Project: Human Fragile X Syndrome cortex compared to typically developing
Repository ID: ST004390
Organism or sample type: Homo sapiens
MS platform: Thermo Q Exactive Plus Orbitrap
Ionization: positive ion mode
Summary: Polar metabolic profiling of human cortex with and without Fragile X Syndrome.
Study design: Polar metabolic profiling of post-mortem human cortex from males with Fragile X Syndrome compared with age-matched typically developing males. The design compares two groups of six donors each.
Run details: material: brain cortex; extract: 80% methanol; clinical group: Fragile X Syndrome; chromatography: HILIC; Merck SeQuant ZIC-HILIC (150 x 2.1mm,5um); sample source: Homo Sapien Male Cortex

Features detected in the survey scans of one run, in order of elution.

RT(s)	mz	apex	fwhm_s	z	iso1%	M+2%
126	368.229	1.8e5	12	-	-	-
126	228.123	1.7e5	9	-	-	-
126	196.060	1.6e5	6	-	-	-
126	196.126	1.6e5	20	-	-	-
126	243.134	1.5e5	19	-	-	-
126	168.066	1.0e5	9	-	-	-
126	318.202	9.1e4	9	-	-	-
126	364.187	7.9e4	9	-	-	-
126	262.111	7.6e4	28	-	-	-
128	295.165	4.6e5	23	-	-	-
128	201.160	9.5e4	17	-	-	-
128	308.091	6.1e4	13	-	-	-
129	219.080	6.2e5	32	-	-	-
129	520.314	1.2e5	17	-	-	-
129	213.123	6.2e4	33	-	-	-
131	217.155	2.7e5	33	-	-	-
131	139.075	2.1e5	33	-	-	-
131	186.058	1.8e5	33	-	-	-
131	186.132	1.6e5	20	-	-	-
131	141.091	7.6e4	49	-	-	-
131	82.014	4.9e4	22	-	-	-
132	300.192	7.6e4	80	-	-	-
132	187.116	7.2e4	22	-	-	-
132	235.111	5.9e4	29	-	-	-
134	212.091	2.2e5	39	-	-	-
134	260.186	1.7e5	28	-	-	-
134	206.154	8.8e4	41	-	-	-
134	784.582	6.8e4	38	-	-	-
134	808.583	5.3e4	7	-	-	-
134	183.149	4.7e4	7	-	-	-
135	190.053	2.7e5	28	-	-	-
135	330.202	1.7e5	32	-	-	-
135	163.062	1.5e5	39	-	-	-
135	184.170	7.3e4	19	-	-	-
135	99.027	7.3e4	36	-	-	-
135	801.683	7.0e4	36	-	-	-
135	169.086	5.9e4	46	-	-	-
135	222.116	5.5e4	31	-	-	-
135	836.542	4.9e4	12	-	-	-
135	118.082	4.1e4	9	-	-	-
137	149.074	7.5e4	32	-	-	-
137	210.113	5.4e4	41	-	-	-
138	103.956	3.1e5	6	-	-	-
138	232.191	2.2e5	64	-	-	-
138	125.107	1.8e5	35	-	-	-
138	138.091	1.2e5	31	-	-	-
138	158.082	8.3e4	16	-	-	-
138	174.076	8.1e4	41	-	-	-
138	195.113	6.1e4	12	-	-	-
138	272.186	4.3e4	16	-	-	-
140	222.079	1.6e5	33	-	-	-
140	212.087	1.1e5	26	-	-	-
140	215.978	7.0e4	10	-	-	-
140	362.151	6.0e4	38	-	-	-
140	116.062	4.1e4	29	-	-	-
141	237.123	2.3e5	45	-	-	-
141	354.213	4.8e4	20	-	-	-
142	298.347	4.6e5	51	1	24	-
142	115.095	1.3e5	19	-	-	-
142	188.129	8.0e4	117	-	-	-
142	549.543	6.5e4	22	-	-	-
142	282.279	6.2e4	17	-	-	-
142	287.100	6.1e4	38	-	-	-
142	118.091	5.9e4	23	-	-	-
142	151.062	5.7e4	38	-	-	-
142	141.102	4.4e4	15	-	-	-
144	145.032	2.3e5	38	-	-	-
144	146.060	1.5e5	20	-	-	-
144	164.054	1.0e5	41	-	-	-
144	286.958	7.1e4	42	-	-	-
144	286.237	6.1e4	51	-	-	-
144	187.096	5.1e4	19	-	-	-
145	136.022	5.4e5	149	-	-	-
145	119.086	4.5e5	13	-	-	-
145	190.107	3.4e5	141	-	-	-
145	112.076	2.0e5	25	-	-	-
145	144.102	1.6e5	42	-	-	-
145	253.128	1.3e5	46	-	-	-
145	243.088	7.8e4	23	-	-	-
145	194.065	5.9e4	36	-	-	-
145	286.176	5.5e4	25	-	-	-
145	270.154	5.4e4	42	-	-	-
145	199.169	4.4e4	10	-	-	-
147	130.050	1.9e5	68	-	-	-
147	116.053	1.7e5	52	-	-	-
147	212.085	1.1e5	48	-	-	-
147	169.097	1.1e5	32	-	-	-
147	125.071	9.2e4	46	-	-	-
147	198.185	5.7e4	13	-	-	-
147	130.123	4.9e4	26	-	-	-
147	370.354	4.4e4	17	-	-	-
148	103.956	3.0e5	7	-	-	-
148	278.038	1.4e5	26	-	-	-
148	202.053	1.3e5	45	-	-	-
148	449.348	1.3e5	6	-	-	-
148	110.060	1.3e5	35	-	-	-
148	237.196	9.2e4	58	-	-	-
148	183.095	9.1e4	28	-	-	-
148	101.108	8.4e4	33	-	-	-
148	129.048	8.0e4	32	-	-	-
148	127.123	6.6e4	38	-	-	-
148	280.036	6.6e4	19	-	-	-
148	229.170	6.3e4	15	-	-	-
148	122.097	6.0e4	32	-	-	-
148	108.081	4.9e4	23	-	-	-
148	183.149	4.7e4	16	-	-	-
148	212.081	3.9e4	25	-	-	-
150	105.954	1.8e5	10	-	-	-
150	115.063	6.0e4	48	-	-	-
150	152.100	4.8e4	17	-	-	-
150	420.332	4.5e4	22	-	-	-
150	140.071	4.4e4	23	-	-	-
151	137.046	5.9e4	41	-	-	-
151	251.200	4.7e4	13	-	-	-
153	558.561	4.2e5	28	-	-	-
153	98.060	1.5e5	62	-	-	-
153	156.042	1.2e5	42	-	-	-
153	182.190	9.6e4	32	-	-	-
153	326.378	8.3e4	55	-	-	-
153	150.055	7.6e4	39	-	-	-
153	159.075	7.3e4	36	-	-	-
153	153.139	6.4e4	42	-	-	-
153	209.107	5.9e4	26	-	-	-
153	134.060	5.7e4	23	-	-	-
153	178.119	5.5e4	29	-	-	-
153	137.071	4.7e4	20	-	-	-
153	836.541	4.3e4	29	-	-	-
153	122.071	4.0e4	12	-	-	-
153	101.116	3.7e4	6	-	-	-
154	170.118	1.2e5	86	-	-	-
154	297.242	5.2e4	113	-	-	-
154	384.362	4.2e4	7	-	-	-
156	100.076	4.8e5	32	-	-	-
156	104.053	2.1e5	58	-	-	-
156	174.112	8.1e4	46	-	-	-
156	187.116	3.9e4	10	-	-	-
157	194.085	4.8e5	59	-	-	-
157	119.086	4.4e5	16	-	-	-
157	168.069	3.2e5	12	-	-	-
157	530.529	2.9e5	38	1	35	-
157	264.268	2.2e5	22	-	-	-
157	200.143	8.4e4	28	-	-	-
157	105.111	5.8e4	35	-	-	-
157	352.183	5.4e4	25	-	-	-
158	181.072	4.3e5	23	-	-	-
158	146.063	2.4e5	49	-	-	-
158	168.123	7.1e4	28	-	-	-
158	284.961	6.8e4	48	-	-	-
158	659.240	4.4e4	13	-	-	-
160	133.032	1.6e5	59	-	-	-
160	143.081	9.0e4	39	-	-	-
160	146.081	6.2e4	38	-	-	-
160	129.066	5.9e4	36	-	-	-
160	199.108	5.4e4	23	-	-	-
160	290.106	4.5e4	20	-	-	-
161	354.409	1.7e5	77	-	-	-
161	132.044	1.0e5	17	-	-	-
161	127.087	9.5e4	59	-	-	-
161	159.157	7.4e4	143	-	-	-
161	110.072	6.0e4	32	-	-	-
161	109.076	5.1e4	28	-	-	-
161	136.112	4.2e4	29	-	-	-
161	122.060	3.5e4	19	-	-	-
163	206.139	3.6e5	32	-	-	-
163	292.300	2.2e5	28	-	-	-
163	154.086	1.3e5	38	-	-	-
163	277.199	1.0e5	138	-	-	-
163	215.094	5.3e4	29	-	-	-
163	167.082	5.1e4	23	-	-	-
163	128.954	5.1e4	16	-	-	-
163	118.082	4.9e4	23	-	-	-
163	187.096	4.0e4	16	-	-	-
164	298.097	2.2e5	30	-	-	-
164	195.088	5.0e4	12	-	-	-
164	247.108	4.8e4	12	-	-	-
164	168.066	4.4e4	35	-	-	-
166	123.040	1.6e5	16	-	-	-
166	368.425	8.7e4	87	-	-	-
166	105.074	5.6e4	44	-	-	-
166	131.082	4.8e4	10	-	-	-
166	180.102	4.7e4	26	-	-	-
167	286.144	1.4e5	35	-	-	-
167	118.069	1.0e5	30	-	-	-
167	114.055	6.4e4	36	-	-	-
167	170.045	6.2e4	17	-	-	-
167	296.043	5.2e4	16	-	-	-
167	112.051	4.0e4	16	-	-	-
169	145.069	1.1e5	49	-	-	-
169	310.141	8.1e4	48	-	-	-
169	170.027	7.0e4	26	-	-	-
169	98.072	5.9e4	32	-	-	-
169	137.060	4.4e4	25	-	-	-
172	123.043	1.1e5	12	-	-	-
172	154.123	4.4e4	12	-	-	-
172	199.169	3.7e4	9	-	-	-
173	103.956	5.3e5	9	-	-	-
173	105.954	2.3e5	9	-	-	-
173	211.119	1.3e5	14	-	-	-
173	105.034	8.9e4	43	-	-	-
173	241.180	8.9e4	67	-	-	-
173	180.138	4.8e4	19	-	-	-
173	127.050	4.6e4	17	-	-	-
174	158.154	6.1e5	223	-	-	-
174	88.022	4.1e5	117	-	-	-
174	123.069	4.1e5	9	-	-	-
174	245.070	2.4e5	25	-	-	-
174	235.119	8.5e4	33	-	-	-
174	213.138	8.0e4	39	-	-	-
174	202.107	5.3e4	28	-	-	-
174	157.170	5.2e4	41	-	-	-
174	213.123	4.0e4	13	-	-	-
176	159.100	5.1e5	6	-	-	-
176	172.112	5.0e5	6	-	-	-
176	159.113	4.0e5	51	-	-	-
176	114.128	3.5e5	6	-	-	-
176	200.184	2.7e5	123	-	-	-
176	123.066	1.8e5	16	-	-	-
176	102.128	1.7e5	161	-	-	-
176	198.128	1.6e5	9	-	-	-
176	131.064	1.6e5	32	-	-	-
176	169.134	1.1e5	45	-	-	-
176	383.217	1.1e5	138	-	-	-
176	128.107	1.0e5	158	-	-	-
176	221.017	1.0e5	12	-	-	-
176	120.102	1.0e5	71	-	-	-
176	117.102	9.3e4	145	-	-	-
176	203.183	8.1e4	23	-	-	-
176	126.066	6.9e4	14	-	-	-
176	101.116	6.4e4	19	-	-	-
176	155.082	6.2e4	13	-	-	-
176	115.095	5.3e4	10	-	-	-
176	112.095	4.9e4	7	-	-	-
177	123.048	3.7e5	10	-	-	-
177	312.362	1.1e5	49	-	-	-
177	165.066	9.5e4	33	-	-	-
177	659.239	5.9e4	9	-	-	-
177	384.362	5.1e4	14	-	-	-
179	119.086	4.7e5	14	-	-	-
179	79.022	1.8e5	29	-	-	-
179	340.393	1.8e5	93	-	-	-
179	116.062	7.3e4	104	-	-	-
179	173.100	6.9e4	38	-	-	-
180	86.097	5.2e5	9	-	-	-
180	277.118	1.5e5	46	-	-	-
180	270.315	1.3e5	75	-	-	-
180	258.116	5.4e4	27	-	-	-
182	215.085	8.7e4	57	-	-	-
182	180.066	5.9e4	39	-	-	-
183	78.034	1.5e5	20	-	-	-
183	79.042	1.3e5	17	-	-	-
183	177.066	1.2e5	22	-	-	-
183	206.067	1.1e5	36	-	-	-
183	164.082	6.1e4	13	-	-	-
184	123.064	5.0e5	16	-	-	-
184	123.063	4.3e5	17	-	-	-
184	96.045	3.9e5	23	-	-	-
184	119.060	3.3e5	22	-	-	-
184	131.118	1.0e5	113	-	-	-
184	297.154	9.1e4	16	-	-	-
184	259.107	8.5e4	30	-	-	-
184	400.244	7.7e4	126	-	-	-
186	130.086	3.5e5	32	-	-	-
186	123.046	3.5e5	19	-	-	-
186	123.011	2.4e5	20	-	-	-
186	105.045	1.3e5	20	-	-	-
186	201.123	7.8e4	22	-	-	-
186	172.146	7.6e4	12	-	-	-
186	148.040	6.9e4	6	-	-	-
187	202.180	5.5e5	26	-	-	-
187	123.069	5.0e5	9	-	-	-
187	154.050	4.4e5	22	-	-	-
187	133.076	1.5e5	20	-	-	-
187	185.071	1.0e5	33	-	-	-
187	214.053	8.0e4	68	-	-	-
187	186.222	7.6e4	56	-	-	-
187	113.071	7.5e4	94	-	-	-
187	150.077	6.7e4	17	-	-	-
187	206.154	6.0e4	12	-	-	-
187	183.149	4.9e4	14	-	-	-
189	123.043	2.8e5	16	-	-	-
189	167.093	1.9e5	19	-	-	-
189	266.121	1.7e5	62	-	-	-
189	123.012	1.5e5	19	-	-	-
189	108.045	1.5e5	16	-	-	-
189	102.055	9.1e4	64	-	-	-
189	108.081	8.3e4	29	-	-	-
189	287.100	7.7e4	10	-	-	-
189	290.105	4.9e4	32	-	-	-
190	284.331	5.7e5	87	-	-	-
190	174.058	4.7e5	75	-	-	-
190	267.134	2.6e5	96	1	19	-
190	326.207	1.3e5	83	-	-	-
190	97.040	1.2e5	12	-	-	-
190	193.072	1.2e5	54	-	-	-
190	263.139	1.1e5	103	-	-	-
190	123.032	1.0e5	20	-	-	-
190	126.066	6.6e4	46	-	-	-
190	132.011	5.3e4	45	-	-	-
190	177.041	5.0e4	16	-	-	-
190	274.176	4.5e4	20	-	-	-
190	172.060	4.4e4	10	-	-	-
192	244.154	1.7e5	48	-	-	-
192	131.162	1.3e5	99	-	-	-
192	101.108	9.7e4	28	-	-	-
192	280.096	9.3e4	26	-	-	-
192	191.164	8.1e4	119	-	-	-
192	210.112	5.9e4	57	-	-	-
192	202.053	5.7e4	46	-	-	-
192	733.612	5.5e4	30	-	-	-
192	251.200	5.5e4	48	-	-	-
192	242.175	4.4e4	20	-	-	-
192	147.080	4.1e4	41	-	-	-
193	127.016	3.0e5	349	-	-	-
193	150.039	1.2e5	32	-	-	-
193	170.093	5.9e4	43	-	-	-
193	276.090	4.3e4	13	-	-	-
195	119.086	5.0e5	10	-	-	-
195	102.038	1.7e5	26	-	-	-
195	160.097	1.3e5	33	-	-	-
195	131.016	1.2e5	26	-	-	-
195	231.080	1.2e5	51	-	-	-
195	190.071	1.0e5	33	-	-	-
195	256.300	9.0e4	62	-	-	-
195	272.095	6.9e4	33	-	-	-
195	163.042	4.3e4	10	-	-	-
196	172.097	5.9e5	52	-	-	-
196	74.072	4.3e5	7	-	-	-
196	530.529	3.7e5	19	-	-	-
196	183.186	3.4e5	6	-	-	-
196	243.185	2.6e5	6	-	-	-
196	85.011	2.4e5	26	-	-	-
196	73.077	1.4e5	32	-	-	-
196	127.123	1.2e5	20	-	-	-
196	192.138	1.2e5	77	-	-	-
196	99.092	1.2e5	42	-	-	-
196	169.134	1.2e5	29	-	-	-
196	213.138	1.1e5	10	-	-	-
196	304.300	8.4e4	51	-	-	-
196	157.097	8.2e4	74	-	-	-
196	409.271	7.9e4	28	-	-	-
196	245.165	7.1e4	17	-	-	-
196	219.174	7.1e4	46	-	-	-
196	251.090	7.0e4	14	-	-	-
196	286.237	5.5e4	54	-	-	-
196	149.060	5.3e4	45	-	-	-
196	161.092	4.9e4	17	-	-	-
196	758.567	4.6e4	13	-	-	-
196	314.269	3.9e4	13	-	-	-
196	262.110	3.7e4	22	-	-	-
197	226.913	1.8e5	20	-	-	-
197	782.567	6.8e4	28	-	-	-
197	120.066	6.4e4	20	-	-	-
197	841.713	4.2e4	16	-	-	-
199	383.330	3.8e4	22	-	-	-
200	292.300	3.4e5	12	-	-	-
200	264.268	2.8e5	12	-	-	-
200	559.564	2.5e5	22	-	-	-
200	576.571	2.4e5	12	-	-	-
200	281.149	1.9e5	51	-	-	-
200	548.540	1.7e5	19	-	-	-
200	531.532	1.4e5	20	-	-	-
200	149.046	1.3e5	23	-	-	-
200	193.108	5.5e4	30	-	-	-
200	207.060	4.5e4	16	-	-	-
200	115.050	4.5e4	10	-	-	-
200	234.134	4.4e4	12	-	-	-
200	139.075	4.1e4	28	-	-	-
200	128.053	3.6e4	7	-	-	-
202	176.038	5.9e5	62	-	-	-
202	150.058	5.6e5	74	-	-	-
202	132.048	3.4e5	20	-	-	-
202	105.070	5.7e4	45	-	-	-
202	736.574	4.3e4	28	-	-	-
202	134.118	3.5e4	12	-	-	-
203	223.108	2.8e5	41	-	-	-
203	249.090	2.3e5	52	-	-	-
203	272.185	4.8e4	17	-	-	-
203	270.155	4.8e4	17	-	-	-
205	119.086	4.5e5	7	-	-	-
205	285.334	1.2e5	67	-	-	-
205	198.112	7.7e4	70	-	-	-
205	229.118	7.5e4	54	-	-	-
205	140.107	4.9e4	16	-	-	-
205	124.112	4.8e4	17	-	-	-
205	208.133	4.8e4	17	-	-	-
205	99.056	4.3e4	41	-	-	-
205	235.080	3.7e4	9	-	-	-
206	103.956	2.8e5	7	-	-	-
206	186.076	8.5e4	45	-	-	-
206	212.106	5.9e4	41	-	-	-
206	236.095	4.9e4	19	-	-	-
206	300.155	4.5e4	23	-	-	-
206	420.331	4.3e4	48	-	-	-
208	212.087	9.5e4	23	-	-	-
208	147.076	7.2e4	54	-	-	-
209	151.061	6.3e5	12	-	-	-
209	558.561	6.0e5	9	-	-	-
209	195.076	5.4e4	20	-	-	-
209	166.123	3.8e4	19	-	-	-
211	105.074	6.4e4	41	-	-	-
